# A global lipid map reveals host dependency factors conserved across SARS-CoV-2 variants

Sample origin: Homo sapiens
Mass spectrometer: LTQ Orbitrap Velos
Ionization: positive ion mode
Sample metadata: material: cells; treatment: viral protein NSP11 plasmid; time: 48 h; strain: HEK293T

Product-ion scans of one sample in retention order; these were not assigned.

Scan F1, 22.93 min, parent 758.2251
strong (>30%): 149.046 281.053 299.063 355.072 359.030 415.039
medium (5-30%): 91.058 167.056 221.086 225.044 239.096 285.011 300.064 341.020 344.978 360.031 429.091 475.006
weak (<5%): 184.074 223.065 356.073 416.040 503.111

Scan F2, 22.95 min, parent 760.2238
strong (>30%): 149.046 167.056 221.085 225.044 239.096 299.063 300.064 301.060 355.071 359.030 360.030 361.028 417.036
medium (5-30%): 91.058 184.074 227.040 281.052 282.053 283.050 285.011 341.019 343.018 344.977 346.975 356.072 357.069 415.038 416.038

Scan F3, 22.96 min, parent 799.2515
strong (>30%): 184.031 657.617 739.567
medium (5-30%): 532.407 658.702 738.583 740.617
weak (<5%): 185.008 621.630

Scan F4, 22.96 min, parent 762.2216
strong (>30%): 149.046 167.056 184.074 225.044 299.064 300.064 301.061 357.070 359.031 360.031 361.028 417.036
medium (5-30%): 91.058 151.042 221.086 223.082 226.044 227.041 239.096 241.094 281.052 283.051 302.062 346.975 362.028 363.026 418.036 419.036

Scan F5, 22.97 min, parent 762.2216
strong (>30%): 281.117 282.089 283.105 431.164 433.162 505.227 506.218 507.184
medium (5-30%): 184.102 185.029 267.107 284.148 285.122 341.216 342.123 343.071 344.091 345.126 357.168 358.278 417.138 429.167 430.134 432.173 503.320 504.336 620.704 638.807

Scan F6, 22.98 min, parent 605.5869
strong (>30%): 265.278 346.381 570.618 587.726 588.599
medium (5-30%): 247.288 341.409 345.422 569.724 577.847 586.819
weak (<5%): 267.328 321.390 545.596 553.544 575.728 589.271

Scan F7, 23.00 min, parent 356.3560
strong (>30%): 268.117 269.160
medium (5-30%): 219.184 249.237 283.695 296.177 339.396 340.279
weak (<5%): 188.038 267.108 321.119

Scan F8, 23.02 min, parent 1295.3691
strong (>30%): 518.303 753.756 771.665 1149.863 1214.624 1224.886 1240.082 1278.016
medium (5-30%): 1165.277 1228.644

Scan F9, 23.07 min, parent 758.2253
strong (>30%): 149.046 281.052 299.063 355.071 359.030 415.038
medium (5-30%): 91.058 167.056 184.074 221.085 225.044 239.096 285.011 341.019 344.978 367.322 429.091 475.005
weak (<5%): 223.066 368.326 418.998 503.109

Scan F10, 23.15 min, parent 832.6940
strong (>30%): 184.074 774.542
medium (5-30%): 164.010 387.292 415.324 691.573
weak (<5%): 99.993 113.071 348.365 354.367 568.657 631.349 669.596 709.592 820.815

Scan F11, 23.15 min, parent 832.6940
strong (>30%): 731.669 774.648
medium (5-30%): 387.424 418.349 446.415 523.463 647.707 691.681 730.814 773.615 775.712 788.786 789.790
weak (<5%): 415.396 692.757 729.814 750.746 769.696 790.619 814.312 815.777

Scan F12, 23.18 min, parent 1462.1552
strong (>30%): 576.156 683.408 730.745 1270.463
medium (5-30%): 885.350 1178.386 1223.581

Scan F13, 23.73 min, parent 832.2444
strong (>30%): 239.096 299.063 355.072 359.030
medium (5-30%): 149.046 167.056 221.086 225.044 281.053 285.011 341.019 344.978 400.986 415.039 418.997 429.091

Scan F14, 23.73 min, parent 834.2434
strong (>30%): 149.046 167.056 221.085 225.044 239.096 285.011 299.063 300.064 301.061 355.072 356.072 357.069 359.030
medium (5-30%): 222.086 223.082 226.044 240.096 241.093 281.052 283.050 286.011 287.008 344.977 360.030 361.028 415.039 416.039 417.037

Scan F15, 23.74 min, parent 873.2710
strong (>30%): 731.624 732.648 813.783 829.624 830.681
medium (5-30%): 749.747 750.643 790.678 813.009 814.719
weak (<5%): 495.487 687.664 789.018 791.724 795.619 838.998 854.845 855.952

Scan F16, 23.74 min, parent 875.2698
strong (>30%): 184.028 733.552 815.626 831.618
medium (5-30%): 433.180 550.430 575.259 687.946 689.915 710.717 753.781 790.552 807.867 814.417 817.746 829.906 830.693 838.517 853.352 862.858
weak (<5%): 309.377 430.930 551.430 573.638 639.194 734.725 856.495

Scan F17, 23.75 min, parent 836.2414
strong (>30%): 149.046 167.057 221.086 239.097 299.064 300.064 301.061 355.072 356.073 357.070 358.070 361.029 652.605 653.608 776.598
medium (5-30%): 223.082 225.044 227.042 240.097 241.094 283.051 285.011 287.009 359.029 359.068 360.031 417.037 777.597

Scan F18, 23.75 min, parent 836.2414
strong (>30%): 355.078 356.104 357.075 358.074 776.610 777.624
medium (5-30%): 267.007 268.044 269.030 281.041 282.131 283.072 284.154 343.121 359.095 431.165 433.148 504.183 505.097 506.086 507.155 652.765
weak (<5%): 221.083 429.158 430.239 432.134 503.203 579.184

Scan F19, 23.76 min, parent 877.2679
strong (>30%): 184.105 577.581 735.689 736.717 817.770 818.802 819.800
medium (5-30%): 185.063 299.929 335.318 353.117 379.425 438.115 599.188 619.482 649.787 659.675 685.492 690.856 710.938 745.590 787.685 791.710 808.431 814.777 816.664 842.028 859.960

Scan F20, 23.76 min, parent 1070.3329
strong (>30%): 267.033 341.083 342.000 355.063 356.148 371.141 372.216 429.082 445.122 446.175 1011.568
medium (5-30%): 267.990 325.021 430.088 430.796 443.686 495.444 519.038 520.164 808.077 832.688 986.715 989.042 1002.573 1003.550 1012.785 1036.126 1037.240

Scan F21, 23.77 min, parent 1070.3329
strong (>30%): 266.881 281.069 341.085 355.050 371.052 429.014 445.122
medium (5-30%): 250.991 324.931 464.160 495.327 503.063 519.203 782.707 789.685 806.724 921.716 930.284 981.513 982.397 987.836 988.695 1001.887 1002.711 1009.711 1010.802 1011.977 1052.922

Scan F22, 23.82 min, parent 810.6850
strong (>30%): 146.982 184.074 262.254 605.545 626.588 627.607 751.583
medium (5-30%): 120.967 133.087 164.009 185.078 207.999 247.206 264.269 291.233 418.343 419.345 627.524 647.600 669.580 750.578 767.566
weak (<5%): 95.086 109.101 417.339 525.499 748.065 759.700

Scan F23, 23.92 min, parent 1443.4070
strong (>30%): 821.448 822.507 850.712 865.342 868.380 895.998 896.661 1092.543 1390.960
medium (5-30%): 622.469 820.539 839.507 840.487 849.451 867.520 1093.424
weak (<5%): 894.418

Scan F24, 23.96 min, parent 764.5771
strong (>30%): 146.983 640.603
weak (<5%): 600.610

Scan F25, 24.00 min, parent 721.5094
strong (>30%): 184.074
medium (5-30%): 142.921 185.077 301.270 311.325 322.830 353.697 435.871 639.525
weak (<5%): 145.040

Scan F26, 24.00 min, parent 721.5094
strong (>30%): 183.971 437.220 597.437 703.634
medium (5-30%): 185.078 336.209 435.469 443.188 464.239 465.160 475.438 538.891 571.440 579.680 580.578 623.220 633.754 639.583 648.696 653.277 661.668 662.838 663.607 675.909 685.665 689.784 702.647 704.576

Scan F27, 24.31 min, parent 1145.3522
strong (>30%): 267.217 297.213 325.055 325.776 326.942 341.083 354.929 356.059 371.257 372.294 428.987 429.977 431.050 445.100 446.156 523.310 623.617 825.537 828.904 830.568 839.681 840.820 867.753 1058.307 1085.784 1086.653 1087.884 1128.063

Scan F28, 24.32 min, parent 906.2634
strong (>30%): 149.045 221.085 225.043 239.096 299.063 355.071 359.029 429.090
medium (5-30%): 167.056 194.815 244.154 261.207 281.052 285.012 286.127 316.702 341.020 344.976 349.903 400.988 415.038 418.998 545.417 656.793

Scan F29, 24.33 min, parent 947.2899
strong (>30%): 665.537 804.660 886.791 887.776 889.378 913.869 919.511
medium (5-30%): 329.921 349.418 580.362 648.535 845.860 859.667

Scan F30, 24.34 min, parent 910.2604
strong (>30%): 357.139 429.145 430.154 431.133 432.148 433.156
medium (5-30%): 251.023 267.248 281.214 283.204 341.203 342.131 343.077 344.130 355.086 356.247 358.097 359.247 505.223 850.819 892.663
weak (<5%): 221.205 268.042 269.145 325.011 329.043 345.151 893.335

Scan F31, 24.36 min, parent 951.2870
strong (>30%): 866.706 892.720 893.673
medium (5-30%): 891.896 933.682
weak (<5%): 868.646 936.536

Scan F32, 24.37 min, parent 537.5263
strong (>30%): 225.266 281.218 297.333
medium (5-30%): 113.072 127.149 137.159 141.106 155.172 169.127 183.195 239.231 309.311
weak (<5%): 125.046 139.146 165.210 519.560 520.278

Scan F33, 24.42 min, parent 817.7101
strong (>30%): 184.028
medium (5-30%): 185.038 798.672 799.663
weak (<5%): 186.090

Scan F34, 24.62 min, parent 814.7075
strong (>30%): 184.074
medium (5-30%): 264.270 265.273 266.278
weak (<5%): 125.001 185.078 238.119 468.326 570.963 599.997 654.200

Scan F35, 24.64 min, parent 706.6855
strong (>30%): 184.074
medium (5-30%): 243.261 262.025 289.341 357.358 432.959 580.371 673.004
weak (<5%): 108.068 121.123 139.122 144.923 150.964 162.167 235.804 252.084 270.285 384.399 441.925 585.993 618.070 636.232 664.882

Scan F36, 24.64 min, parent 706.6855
strong (>30%): 580.466 630.764 648.839 675.660 688.599 689.561
medium (5-30%): 184.076 356.273 407.347 439.312 453.517 454.417 479.901 540.618 565.558 576.508 579.336 603.603 612.767 634.748 646.751 648.089
weak (<5%): 186.105 327.211 448.456 557.461 642.672 662.759

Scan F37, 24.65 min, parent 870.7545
strong (>30%): 794.748
medium (5-30%): 184.038 632.686 650.553 793.922 811.008 812.078 812.760

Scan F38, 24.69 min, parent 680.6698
strong (>30%): 604.708 622.708 662.782 663.671
medium (5-30%): 176.914 179.227 278.319 322.317 340.710 342.400 368.795 377.425 397.317 424.356 427.088 490.207 543.149 559.598 561.672 592.828 599.066 620.586 621.811 644.664 651.027 661.603 664.673
weak (<5%): 626.961

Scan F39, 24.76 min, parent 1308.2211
strong (>30%): 736.588 1014.474 1042.642 1113.236 1142.458 1187.126 1201.373 1234.291 1240.949 1248.205 1250.208 1261.871 1278.321 1280.891 1289.914 1306.541
medium (5-30%): 437.253 849.701 1008.038 1259.966 1273.968 1276.130 1291.047

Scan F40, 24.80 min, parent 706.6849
strong (>30%): 184.074
medium (5-30%): 454.223 580.363 659.765 674.871
weak (<5%): 98.068 100.012 105.989 240.229 253.783 330.219 340.948 553.027

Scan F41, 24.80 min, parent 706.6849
strong (>30%): 183.971 580.457 675.645 688.664
medium (5-30%): 197.100 338.335 357.440 394.218 453.348 481.427 576.507 579.493 624.360 630.467 631.644 645.402 646.772 648.162 688.041 689.522
weak (<5%): 330.277 353.191 451.406 456.464 465.225 506.602 619.418 650.517

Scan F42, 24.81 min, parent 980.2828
strong (>30%): 149.046 167.057 221.086 225.044 239.096 299.063 355.072 359.031 415.038
medium (5-30%): 281.053 285.011 341.020 344.978 400.989 418.997 429.092 475.004
weak (<5%): 295.104 395.416 503.115 509.045 837.095 847.271

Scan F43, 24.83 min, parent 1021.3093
strong (>30%): 732.701 939.003 961.907 963.634 977.412 1004.056
medium (5-30%): 675.622 711.922 724.587 742.596 837.855 852.793 871.931 890.151 897.969 962.881 1002.980 1007.607
weak (<5%): 863.879

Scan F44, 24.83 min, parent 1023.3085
strong (>30%): 608.764 627.823 757.575 785.358 837.561 839.809 860.880 903.780 988.402 1005.206
medium (5-30%): 454.506 629.606 782.931 859.636 963.726

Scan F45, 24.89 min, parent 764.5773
strong (>30%): 102.128 746.542
medium (5-30%): 91.028 113.847 184.075 185.078 194.091 252.075 284.192 298.952 335.900 451.020 553.016 578.457 666.095

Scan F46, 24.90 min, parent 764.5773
strong (>30%): 745.573 746.594
medium (5-30%): 184.025 497.501 508.465 579.647 623.411 640.836 663.509 679.465 704.599 705.502 728.614 729.600 748.627
weak (<5%): 341.759 393.230 506.227 510.294 553.165 607.358 682.652 706.758 720.611 721.594

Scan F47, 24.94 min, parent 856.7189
strong (>30%): 184.012 856.710
medium (5-30%): 715.743 796.690
weak (<5%): 714.755 797.726 813.604

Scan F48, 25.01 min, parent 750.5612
strong (>30%): 184.024 361.314 364.224 390.313 626.619 663.644 689.867 690.723 692.581 707.532 732.588
medium (5-30%): 341.409 387.409 392.340 405.273 496.009 521.621 554.735 607.274 609.633 635.141 645.634 652.678 664.534 691.892 708.845 731.614 733.646

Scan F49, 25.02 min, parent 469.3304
strong (>30%): 329.213
medium (5-30%): 387.275 409.254 451.358 452.318
weak (<5%): 251.124 370.286 411.176

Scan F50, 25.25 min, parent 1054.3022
strong (>30%): 149.046 167.056 221.086 225.044 239.096 285.012 299.063 355.072 359.031 415.038
medium (5-30%): 184.074 281.053 341.020 344.979 400.988 418.999 429.092 475.004
weak (<5%): 91.058 227.024 295.106 679.338

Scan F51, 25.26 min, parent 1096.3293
strong (>30%): 533.549 684.486 689.824 695.862 814.774 1001.559 1012.624 1047.834 1049.010 1079.169 1080.078
medium (5-30%): 786.496 932.380 956.527 1034.186
